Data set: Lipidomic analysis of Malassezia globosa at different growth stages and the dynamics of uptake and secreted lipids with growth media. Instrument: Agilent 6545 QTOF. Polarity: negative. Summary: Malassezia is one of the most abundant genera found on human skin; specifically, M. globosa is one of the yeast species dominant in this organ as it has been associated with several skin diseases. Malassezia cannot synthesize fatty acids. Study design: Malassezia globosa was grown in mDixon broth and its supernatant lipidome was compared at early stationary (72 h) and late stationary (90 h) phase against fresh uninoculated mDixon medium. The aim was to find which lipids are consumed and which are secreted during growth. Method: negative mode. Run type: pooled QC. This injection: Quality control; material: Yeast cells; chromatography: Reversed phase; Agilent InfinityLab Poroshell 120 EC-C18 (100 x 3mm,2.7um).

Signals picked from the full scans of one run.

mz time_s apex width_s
1819.437 1362 7.2e3 4
565.380 1362 5.4e3 7
456.303 1362 4.3e3 8
204.997 1362 7.5e3 9
291.051 1362 5.1e3 7
658.398 1362 8.8e3 7
219.049 1362 7.5e3 7
501.362 1363 3.7e3 7
290.055 1363 3.6e3 7
457.300 1363 1.6e4 7
761.600 1363 8.4e3 7
218.053 1363 3.8e3 8
204.000 1363 4.4e3 8
657.395 1364 2.0e4 7
458.307 1364 4.8e3 6
445.318 1365 4.3e3 13
417.323 1366 5.6e3 10
458.316 1366 3.5e3 4
1678.393 1377 3.6e3 4
1676.395 1378 3.2e3 5
165.041 1383 3.4e3 6
239.060 1384 3.5e3 5
486.313 1387 2.3e4 32
487.310 1387 4.9e4 31
488.313 1391 1.4e4 31
515.323 1393 3.7e3 29
658.398 1396 9.2e3 8
191.000 1396 3.3e3 4
204.997 1397 7.3e3 8
218.053 1397 4.8e3 6
456.303 1397 4.5e3 6
219.049 1397 1.0e4 6
290.055 1397 4.6e3 6
223.029 1397 4.1e3 7
145.049 1397 3.4e3 6
165.041 1397 3.3e3 8
457.300 1397 1.7e4 6
429.268 1397 1.1e4 7
291.052 1397 6.8e3 6
761.600 1398 1.0e4 7
565.380 1398 5.6e3 7
417.323 1398 6.1e3 11
458.306 1398 4.4e3 4
657.395 1399 1.8e4 8
501.362 1399 4.1e3 8
204.000 1399 4.0e3 10
459.315 1400 7.2e3 10
445.318 1401 4.3e3 11
458.315 1401 3.1e3 3
1750.412 1406 3.4e3 4
239.060 1407 4.0e3 5
1751.411 1407 4.8e3 4
165.041 1408 3.6e3 4
515.323 1423 3.4e3 25
458.316 1427 3.7e3 2
658.398 1428 7.3e3 11
762.603 1428 7.5e3 9
239.060 1429 1.2e4 4
219.049 1429 1.2e4 6
165.041 1429 9.2e3 4
291.051 1429 8.4e3 5
313.079 1429 8.1e3 5
223.029 1429 8.1e3 8
456.303 1429 4.1e3 7
204.997 1429 9.8e3 10
429.268 1429 7.4e3 9
290.055 1429 6.5e3 6
204.001 1429 5.2e3 6
191.000 1429 4.8e3 6
761.600 1429 1.3e4 8
218.053 1429 5.7e3 5
145.049 1430 3.9e3 7
457.300 1430 1.4e4 8
763.602 1430 4.2e3 8
565.380 1430 6.3e3 7
417.323 1431 6.1e3 13
1824.432 1432 1.4e4 4
657.395 1433 1.7e4 11
1823.431 1433 7.2e3 4
501.362 1433 3.9e3 10
371.067 1433 3.8e3 6
297.048 1433 4.9e3 9
1938.426 1433 3.4e3 5
457.300 1450 9.7e3 13
429.268 1450 6.6e3 13
297.048 1450 8.9e3 4
371.067 1450 5.9e3 5
1897.450 1451 1.5e4 3
291.051 1451 1.2e4 5
145.049 1451 5.5e3 4
1175.778 1451 3.1e3 6
290.055 1451 8.7e3 4
191.001 1451 6.0e3 5
218.053 1452 7.1e3 6
305.048 1452 3.8e3 7
165.041 1455 9.7e3 4
658.398 1457 9.1e3 27
458.315 1458 4.3e3 13
501.362 1459 3.9e3 13
657.395 1459 1.8e4 26
115.921 1459 4.0e3 13
488.313 1460 1.0e4 11
459.315 1460 8.5e3 12
445.318 1460 4.8e3 48
415.308 1460 3.6e3 6
486.313 1461 1.6e4 11
132.923 1461 3.2e3 14
1972.470 1462 1.7e4 4
1971.468 1463 8.3e3 4
763.601 1464 3.8e3 26
1175.778 1465 3.4e3 5
144.052 1465 3.1e3 3
290.055 1465 1.0e4 4
305.048 1465 4.8e3 4
115.002 1465 3.6e3 6
318.104 1465 3.2e3 3
529.464 1466 4.4e3 5
762.602 1467 7.3e3 25
761.600 1468 1.1e4 42
487.310 1470 2.6e4 7
486.313 1471 1.4e4 7
565.380 1472 8.1e3 38
415.309 1472 3.3e3 4
488.313 1472 7.9e3 7
501.362 1472 3.7e3 7
473.313 1472 7.5e3 53
165.041 1473 1.3e4 19
239.060 1473 1.4e4 22
130.996 1474 1.3e4 147
290.055 1474 1.2e4 6
218.053 1474 9.2e3 6
204.001 1474 4.9e3 41
219.049 1475 1.8e4 6
204.997 1475 9.3e3 77
304.052 1475 5.1e3 5
318.104 1475 3.6e3 4
191.001 1475 6.8e3 6
371.067 1476 6.0e3 8
223.029 1476 1.3e4 30
297.048 1476 9.1e3 12
313.079 1477 9.0e3 24
487.310 1478 1.6e4 5
486.313 1479 7.8e3 4
488.313 1479 4.7e3 5
509.317 1479 3.3e3 26
453.290 1479 4.9e3 51
566.383 1479 3.6e3 42
293.178 1480 4.9e3 40
451.293 1481 1.0e4 43
145.049 1481 5.9e3 5
291.051 1481 1.4e4 5
318.104 1481 3.2e3 4
289.058 1482 3.1e3 4
130.017 1482 3.6e3 9
487.311 1485 1.0e4 3
486.314 1485 5.4e3 3
729.618 1486 3.9e3 59
105.017 1487 4.1e3 7
487.310 1489 6.6e3 3
486.314 1489 3.7e3 3
130.000 1491 7.9e3 4
104.997 1491 3.4e3 18
289.058 1491 3.3e3 4
745.612 1493 6.5e3 61
746.615 1494 3.8e3 44
158.012 1495 4.0e3 62
131.013 1496 5.5e3 58
1035.992 1499 5.3e3 152
205.053 1509 1.5e4 87
1034.047 1509 7.3e3 3
277.055 1512 4.3e3 18
204.056 1537 4.1e3 74
112.986 1539 1.3e4 145
248.961 1566 3.4e3 60
1034.047 1580 7.4e3 3
103.002 1584 3.3e3 3
445.318 1609 3.6e3 20
459.315 1610 5.6e3 7
293.179 1613 3.3e3 28
755.625 1613 3.3e3 14
447.315 1614 3.2e3 13
485.317 1616 5.3e3 18
132.923 1617 5.0e3 20
115.921 1617 6.2e3 30
487.311 1618 8.0e4 18
486.313 1618 3.7e4 19
325.185 1618 3.5e3 23
417.323 1620 3.5e3 25
489.315 1620 6.6e3 21
531.318 1622 3.3e3 22
514.326 1624 5.0e3 18
515.323 1625 7.6e3 19
516.324 1626 3.7e3 15
460.314 1627 7.5e3 16
462.314 1627 4.7e3 17
461.311 1628 1.5e4 18
104.997 1632 7.2e3 30
159.009 1636 7.8e3 40
130.017 1638 4.0e3 28
133.010 1639 7.4e3 48
149.004 1639 3.7e3 31
132.013 1640 5.1e3 38
204.017 1641 3.6e3 34
158.012 1642 6.2e3 35
205.014 1643 4.2e3 32
131.014 1645 6.0e3 33
125.900 1672 4.4e3 67
123.902 1673 5.8e3 72
134.008 1702 3.6e3 38
135.005 1706 4.6e3 49
